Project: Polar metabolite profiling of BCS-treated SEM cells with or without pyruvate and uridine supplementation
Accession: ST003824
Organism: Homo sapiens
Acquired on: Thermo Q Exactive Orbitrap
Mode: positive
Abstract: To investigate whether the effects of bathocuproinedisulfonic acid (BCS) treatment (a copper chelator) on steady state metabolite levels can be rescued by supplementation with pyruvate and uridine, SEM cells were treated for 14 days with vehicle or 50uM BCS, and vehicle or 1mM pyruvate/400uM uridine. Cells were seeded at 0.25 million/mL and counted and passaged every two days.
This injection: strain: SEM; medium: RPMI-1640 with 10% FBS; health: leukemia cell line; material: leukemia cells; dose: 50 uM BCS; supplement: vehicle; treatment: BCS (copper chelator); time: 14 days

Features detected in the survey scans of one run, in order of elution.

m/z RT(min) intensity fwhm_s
759.967 10.99 1.4e5 12
567.966 10.99 1.3e5 24
589.041 10.99 9.4e4 15
725.920 10.99 6.4e4 12
775.944 10.99 5.2e4 8
216.018 10.99 4.2e4 18
753.962 11.02 1.7e5 12
97.991 11.02 1.3e5 50
194.084 11.02 9.4e4 56
567.058 11.02 7.9e4 11
212.084 11.02 4.3e4 46
584.086 11.05 5.5e5 12
348.068 11.05 2.8e5 23
180.044 11.05 8.1e4 21
97.027 11.05 5.5e4 17
205.154 11.05 5.2e4 11
525.029 11.05 4.9e4 12
649.926 11.05 4.8e4 11
589.007 11.07 3.3e5 15
546.999 11.07 2.0e5 12
139.018 11.07 1.7e5 40
586.973 11.07 1.2e5 12
545.951 11.07 1.1e5 14
508.032 11.07 1.1e5 12
97.028 11.07 9.5e4 17
125.038 11.07 5.0e4 14
422.034 11.10 5.5e5 14
551.952 11.10 1.6e5 15
911.999 11.10 5.7e4 11
130.122 11.10 4.1e4 215
426.989 11.12 4.9e4 18
294.226 11.12 4.5e4 459
115.050 11.12 4.4e4 152
156.138 11.12 4.2e4 471
391.042 11.15 1.5e5 12
176.037 11.15 5.0e4 9
721.987 11.17 1.1e5 12
178.048 11.17 1.1e5 11
538.083 11.17 6.3e4 8
825.968 11.17 4.4e4 11
252.997 11.17 4.1e4 14
353.092 11.20 5.9e5 11
303.046 11.20 4.2e5 17
364.063 11.20 3.8e5 12
74.023 11.20 2.1e5 11
131.045 11.20 2.0e5 11
803.985 11.20 1.2e5 12
727.991 11.20 1.1e5 12
882.051 11.20 1.0e5 9
375.061 11.20 9.1e4 9
152.056 11.20 8.7e4 12
382.077 11.20 8.5e4 20
160.075 11.20 8.3e4 55
199.022 11.20 5.6e4 8
589.949 11.20 5.4e4 29
281.098 11.20 5.4e4 43
200.066 11.20 4.3e4 8
147.076 11.22 4.0e5 6
116.034 11.22 3.7e5 11
275.087 11.22 3.2e5 6
132.065 11.22 2.8e5 6
295.112 11.22 2.8e5 15
247.092 11.22 2.4e5 6
258.109 11.22 2.3e5 8
84.044 11.22 2.2e5 6
170.057 11.22 1.9e5 8
129.066 11.22 1.2e5 8
202.180 11.22 1.1e5 287
175.180 11.22 9.2e4 32
112.039 11.22 7.8e4 12
134.039 11.22 7.6e4 11
206.066 11.22 7.6e4 9
157.170 11.22 7.5e4 172
177.042 11.22 7.2e4 9
157.060 11.22 6.9e4 8
134.049 11.22 5.8e4 9
399.142 11.22 5.5e4 31
450.017 11.22 5.4e4 41
321.056 11.22 5.1e4 9
310.110 11.22 4.7e4 43
344.226 11.22 4.7e4 14
230.174 11.22 4.2e4 98
137.059 11.22 4.2e4 40
87.104 11.22 4.1e4 40
114.055 11.22 4.0e4 46
215.006 11.25 5.9e5 12
156.026 11.25 3.0e5 11
222.108 11.25 2.4e5 17
343.038 11.25 7.0e4 11
397.055 11.25 6.6e4 9
255.027 11.25 6.3e4 12
200.029 11.25 4.9e4 8
217.004 11.25 4.6e4 8
240.059 11.25 4.6e4 8
261.036 11.25 4.1e4 11
221.014 11.27 1.5e5 11
266.088 11.27 7.0e4 41
293.195 11.27 6.7e4 478
319.112 11.27 6.4e4 11
397.042 11.27 4.2e4 9
362.118 11.30 5.4e5 11
196.126 11.30 5.0e4 478
484.128 11.30 4.1e4 44
375.112 11.32 1.3e5 11
744.078 11.32 8.8e4 11
431.100 11.35 9.1e4 12
343.052 11.37 5.1e5 11
363.150 11.37 1.6e5 9
470.078 11.37 1.1e5 12
287.086 11.37 7.5e4 11
158.044 11.37 5.2e4 8
309.040 11.37 4.5e4 89
631.165 11.40 2.6e5 8
175.144 11.40 1.5e5 14
408.159 11.40 6.9e4 9
482.996 11.40 4.3e4 17
759.967 11.40 4.2e4 14
545.949 11.40 4.1e4 12
231.011 11.43 2.1e5 14
263.087 11.43 4.7e4 11
330.028 11.43 4.6e4 26
221.138 11.43 4.4e4 424
505.069 11.45 3.1e5 6
404.023 11.45 2.0e5 12
246.984 11.45 6.4e4 17
262.139 11.45 4.9e4 12
133.061 11.45 4.3e4 15
181.008 11.48 2.1e5 20
252.992 11.48 1.6e5 21
284.098 11.48 4.2e4 55
177.148 11.48 4.2e4 159
618.068 11.50 1.7e5 32
290.145 11.50 1.5e5 11
705.933 11.50 1.0e5 38
426.005 11.50 4.1e4 12
618.193 11.55 1.3e5 34
484.275 11.55 1.2e5 15
129.138 11.55 5.6e4 40
617.942 11.58 1.4e5 51
243.964 11.58 6.9e4 14
304.022 11.58 4.4e4 18
203.150 11.60 4.7e5 15
645.127 11.60 2.4e5 12
746.094 11.60 2.0e5 12
706.076 11.60 1.3e5 38
706.506 11.60 6.6e4 29
648.130 11.60 6.0e4 12
706.650 11.60 5.2e4 37
89.107 11.60 5.0e4 46
188.175 11.63 3.9e5 43
340.079 11.63 9.7e4 9
988.107 11.63 5.5e4 28
184.108 11.66 2.2e5 78
364.097 11.66 1.4e5 11
617.817 11.66 1.1e5 55
344.107 11.66 8.6e4 11
193.008 11.68 6.1e4 15
617.692 11.68 5.9e4 32
740.005 11.68 5.9e4 14
347.070 11.71 2.8e5 11
180.086 11.71 2.3e5 64
706.219 11.71 1.5e5 25
174.997 11.71 1.4e5 14
238.038 11.71 1.2e5 9
211.019 11.71 8.8e4 15
134.045 11.71 8.5e4 8
255.008 11.71 7.8e4 14
705.790 11.71 5.4e4 66
369.052 11.71 5.2e4 14
618.444 11.73 5.2e4 18
136.105 11.73 5.0e4 467
988.307 11.73 4.1e4 48
123.040 11.76 3.1e5 60
164.067 11.76 1.9e5 386
706.362 11.76 1.2e5 23
236.051 11.76 5.9e4 12
247.056 11.76 5.5e4 11
195.025 11.78 1.7e5 12
366.064 11.78 6.2e4 14
211.002 11.78 4.8e4 12
141.051 11.78 4.1e4 17
616.157 11.81 9.8e4 17
208.092 11.81 8.7e4 18
830.670 11.81 4.2e4 18
248.076 11.83 4.3e5 12
613.153 11.83 4.2e5 15
146.165 11.83 1.7e5 38
270.058 11.83 1.4e5 9
590.087 11.83 1.4e5 11
191.127 11.83 7.9e4 483
635.137 11.83 7.1e4 14
293.133 11.83 5.8e4 9
230.065 11.83 5.3e4 12
286.032 11.83 4.1e4 6
454.095 11.86 2.1e5 11
205.154 11.86 5.7e4 11
619.161 11.89 2.5e5 11
277.102 11.89 1.1e5 12
278.086 11.89 1.1e5 14
428.082 11.89 9.6e4 14
410.071 11.89 4.1e4 12
322.075 11.91 4.0e5 11
319.076 11.91 1.6e5 11
618.318 11.94 7.3e4 49
263.087 11.96 2.9e5 12
249.071 11.96 1.9e5 11
142.938 11.96 1.7e5 14
245.076 11.96 1.3e5 12
262.887 11.96 7.1e4 8
164.920 11.96 5.7e4 12
134.045 11.99 5.2e4 6
215.081 11.99 4.9e4 9
271.053 11.99 4.8e4 6
621.934 11.99 4.0e4 9
528.925 12.01 5.5e4 23
364.097 12.04 2.8e5 11
412.106 12.04 6.7e4 8
340.061 12.04 5.4e4 15
286.116 12.04 4.5e4 55
384.075 12.07 3.2e5 14
389.031 12.07 2.0e5 15
523.970 12.07 1.3e5 17
506.958 12.07 1.3e5 18
528.940 12.07 5.7e4 15
506.943 12.09 4.8e5 15
547.971 12.09 2.7e5 17
466.011 12.09 1.2e5 17
405.005 12.09 5.8e4 14
524.954 12.09 5.7e4 17
563.945 12.09 5.5e4 18
310.007 12.12 1.1e5 12
370.096 12.12 1.0e5 11
621.438 12.12 8.5e4 17
152.056 12.12 7.6e4 31
375.051 12.12 5.1e4 9
417.967 12.12 4.2e4 14
175.180 12.14 9.3e4 49
292.981 12.14 7.0e4 11
372.033 12.14 5.5e4 21
314.963 12.14 4.8e4 12
176.994 12.14 4.5e4 11
256.029 12.17 5.1e4 12
297.055 12.17 5.1e4 12
286.052 12.17 4.3e4 9
215.016 12.19 2.1e5 12
830.503 12.19 6.9e4 29
264.071 12.19 5.4e4 14
830.752 12.22 6.1e4 14
142.948 12.22 4.8e4 61
993.299 12.24 1.4e5 26
988.107 12.24 4.7e4 21
313.175 12.24 4.1e4 124
828.752 12.27 6.8e4 43
341.001 12.27 5.9e4 21
322.991 12.27 5.4e4 18
319.999 12.29 2.5e5 20
993.700 12.29 1.9e5 29
993.500 12.29 1.9e5 23
606.082 12.29 1.6e5 12
993.900 12.29 1.5e5 21
270.148 12.29 1.1e5 17
284.991 12.29 1.0e5 20
823.757 12.29 8.4e4 21
243.054 12.29 8.2e4 32
823.924 12.29 6.6e4 21
243.964 12.32 5.2e5 20
304.022 12.32 1.9e5 17
483.971 12.32 1.0e5 18
271.005 12.32 8.8e4 8
499.949 12.32 7.6e4 20
464.938 12.32 6.6e4 26
286.979 12.32 6.3e4 9
628.062 12.32 4.5e4 9
827.749 12.35 1.4e5 17
292.987 12.35 6.9e4 9
477.967 12.35 5.5e4 15
322.032 12.35 5.1e4 18
221.003 12.35 5.0e4 26
206.055 12.35 4.8e4 15
266.050 12.35 4.5e4 8
483.990 12.37 5.2e5 17
189.159 12.37 3.8e5 17
827.917 12.37 3.0e5 27
828.418 12.37 2.4e5 24
385.045 12.37 1.7e5 18
278.973 12.37 1.1e5 20
710.501 12.37 1.1e5 44
176.139 12.37 1.1e5 18
259.938 12.37 9.0e4 21
387.041 12.37 7.6e4 18
364.201 12.37 5.8e4 14
296.984 12.37 4.5e4 17
505.958 12.40 2.5e5 18
994.100 12.40 8.9e4 21
993.098 12.40 6.6e4 27
994.301 12.40 5.9e4 17
383.020 12.40 5.7e4 14
240.142 12.40 5.6e4 60
988.306 12.40 4.3e4 8
830.336 12.40 4.3e4 21
378.064 12.40 4.1e4 14
709.928 12.42 3.8e5 49
710.071 12.42 3.6e5 49
710.214 12.42 2.9e5 47
823.590 12.42 1.0e5 18
361.038 12.42 6.5e4 17
830.419 12.42 5.9e4 41
828.084 12.45 3.4e5 24
709.785 12.45 3.0e5 46
234.076 12.45 2.2e5 26
250.987 12.45 1.6e5 418
706.362 12.45 1.3e5 8
364.145 12.45 1.1e5 11
823.422 12.45 9.2e4 17
245.076 12.45 6.4e4 11
543.034 12.45 6.1e4 9
464.079 12.45 5.6e4 9
828.919 12.45 5.0e4 27
227.183 12.45 4.8e4 330
277.200 12.45 4.7e4 461
766.770 12.45 4.3e4 11
438.181 12.47 2.5e5 9
288.082 12.47 2.3e5 11
159.040 12.47 2.1e5 11
710.357 12.47 2.1e5 43
350.055 12.47 1.8e5 12
289.066 12.47 1.8e5 11
611.174 12.47 1.7e5 9
88.039 12.47 9.7e4 11
539.162 12.47 8.9e4 11
830.586 12.47 7.6e4 58
136.039 12.47 7.4e4 11
621.563 12.47 6.9e4 51
649.129 12.47 6.4e4 6
476.197 12.47 6.0e4 8
527.055 12.47 4.7e4 8
250.050 12.47 4.4e4 23
131.045 12.47 4.4e4 8
369.087 12.47 4.0e4 9
351.149 12.50 2.3e5 9
709.641 12.50 1.3e5 38
70.065 12.50 7.9e4 18
270.072 12.50 4.9e4 9
191.139 12.50 4.8e4 14
409.154 12.50 4.1e4 6
115.086 12.52 3.1e5 15
402.085 12.52 8.4e4 12
370.096 12.52 4.3e4 9
621.188 12.55 6.6e4 9
97.076 12.55 4.5e4 278
407.041 12.55 4.2e4 11
129.138 12.57 1.2e5 40
621.313 12.63 9.6e4 8
424.100 12.65 1.6e5 11
369.247 12.65 1.6e5 20
584.135 12.68 6.9e4 25
144.102 12.78 3.1e5 19
158.117 12.81 4.6e4 474
175.144 12.94 6.8e4 26
545.965 12.99 3.1e5 22
405.007 12.99 5.9e4 12
598.066 12.99 5.8e4 11
563.974 13.01 1.6e5 20
586.991 13.01 1.2e5 19
567.943 13.01 7.2e4 19
562.990 13.01 7.0e4 20
561.940 13.01 6.7e4 20
255.097 13.04 5.3e4 47
152.056 13.06 9.2e4 57
243.157 13.06 4.7e4 20
377.117 13.09 5.1e4 9
830.503 13.09 4.3e4 9
366.064 13.14 4.6e4 12
127.061 13.25 6.4e4 247
102.074 13.37 5.2e4 60
212.149 13.37 4.1e4 459
151.096 13.43 3.2e5 549
988.759 13.45 5.4e4 14
830.503 13.48 4.4e4 17
988.521 13.50 9.3e4 9
988.699 13.56 7.3e4 11
84.081 13.56 6.3e4 22
199.091 13.58 8.7e4 19
177.109 13.58 6.7e4 14
191.077 13.58 4.6e4 15
347.070 13.61 6.9e4 12
154.130 13.61 5.0e4 15
246.181 13.63 2.9e5 15
154.123 13.63 2.1e5 15
136.100 13.63 1.1e5 14
90.094 13.63 9.2e4 15
148.116 13.63 6.2e4 15
988.877 13.63 4.1e4 20
304.065 13.66 3.6e5 11
360.031 13.66 3.0e5 11
665.125 13.66 1.4e5 8
276.070 13.66 1.2e5 11
137.116 13.66 9.0e4 15
476.195 13.66 7.2e4 9
194.044 13.66 6.7e4 11
